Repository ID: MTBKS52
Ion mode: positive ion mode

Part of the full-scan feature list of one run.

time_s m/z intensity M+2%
1050 546.480 4.4e1 -
1050 553.542 4.2e1 -
1050 537.508 3.5e1 -
1050 719.527 2.9e1 -
1050 522.486 2.8e1 -
1050 571.484 2.8e1 -
1050 410.355 2.0e1 -
1050 737.521 1.3e1 -
1051 689.656 2.7e1 -
1051 544.479 2.6e1 -
1051 726.639 2.1e1 -
1051 415.306 2.0e1 -
1051 803.637 1.1e1 -
1051 642.586 4.4e1 -
1051 629.574 3.2e1 -
1051 394.348 1.8e1 -
1051 504.445 1.4e1 -
1052 628.565 4.6e1 -
1052 700.640 4.1e1 -
1052 656.604 4.1e1 -
1052 597.606 2.8e1 -
1052 170.097 1.5e1 -
1052 588.541 4.8e1 -
1052 674.638 4.2e1 -
1052 663.448 3.4e1 -
1052 730.702 3.1e1 -
1052 525.514 3.0e1 -
1052 541.557 2.1e1 -
1053 628.577 5.1e1 -
1053 574.527 5.1e1 -
1053 540.543 5.0e1 -
1053 357.262 4.7e1 -
1053 757.681 1.0e1 -
1053 631.588 3.5e1 -
1053 557.457 2.9e1 -
1053 429.303 2.8e1 -
1053 339.341 2.3e1 -
1054 621.592 4.3e1 -
1054 686.648 4.1e1 -
1054 443.325 4.1e1 -
1054 704.668 3.5e1 -
1054 532.467 3.1e1 -
1054 585.503 3.0e1 -
1054 561.501 2.8e1 -
1054 500.508 1.6e1 -
1054 623.614 5.2e1 -
1054 569.576 3.1e1 -
1054 584.608 3.1e1 -
1054 313.238 2.9e1 -
1054 542.437 2.2e1 -
1054 533.348 1.6e1 -
1055 522.495 4.2e1 -
1055 102.129 4.6e1 -
1055 494.455 2.3e1 -
1055 514.528 2.0e1 -
1055 102.090 1.7e1 -
1055 124.085 1.7e1 -
1055 501.389 1.3e1 -
1056 633.596 4.7e1 -
1056 730.680 2.4e1 -
1056 732.715 2.2e1 -
1056 358.258 1.7e1 -
1056 147.982 1.5e1 -
1056 595.593 4.9e1 -
1056 577.535 4.7e1 -
1056 625.533 3.3e1 -
1056 489.349 3.2e1 -
1057 616.575 4.9e1 -
1057 629.547 3.8e1 -
1057 587.520 3.1e1 -
1057 518.461 2.0e1 -
1057 141.144 1.6e1 -
1057 588.537 5.1e1 -
1057 406.325 3.0e1 -
1057 686.433 1.9e1 -
1057 774.793 1.6e1 -
1058 645.591 3.7e1 -
1058 380.341 1.7e1 -
1058 158.966 4.5e1 -
1058 635.612 4.5e1 -
1058 522.499 4.1e1 -
1058 668.619 4.1e1 -
1058 546.492 3.5e1 -
1058 642.574 3.3e1 -
1058 273.170 2.7e1 -
1058 304.972 2.4e1 -
1058 469.923 2.1e1 -
1058 509.479 2.0e1 -
1058 401.939 1.9e1 -
1058 729.664 1.8e1 -
1059 676.664 5.2e1 -
1059 764.523 2.8e1 -
1059 700.678 2.7e1 -
1059 761.581 2.6e1 -
1059 479.428 1.6e1 -
1059 102.094 1.4e1 -
1059 619.582 4.4e1 -
1059 551.522 4.1e1 -
1059 692.689 3.8e1 -
1059 468.106 2.3e1 -
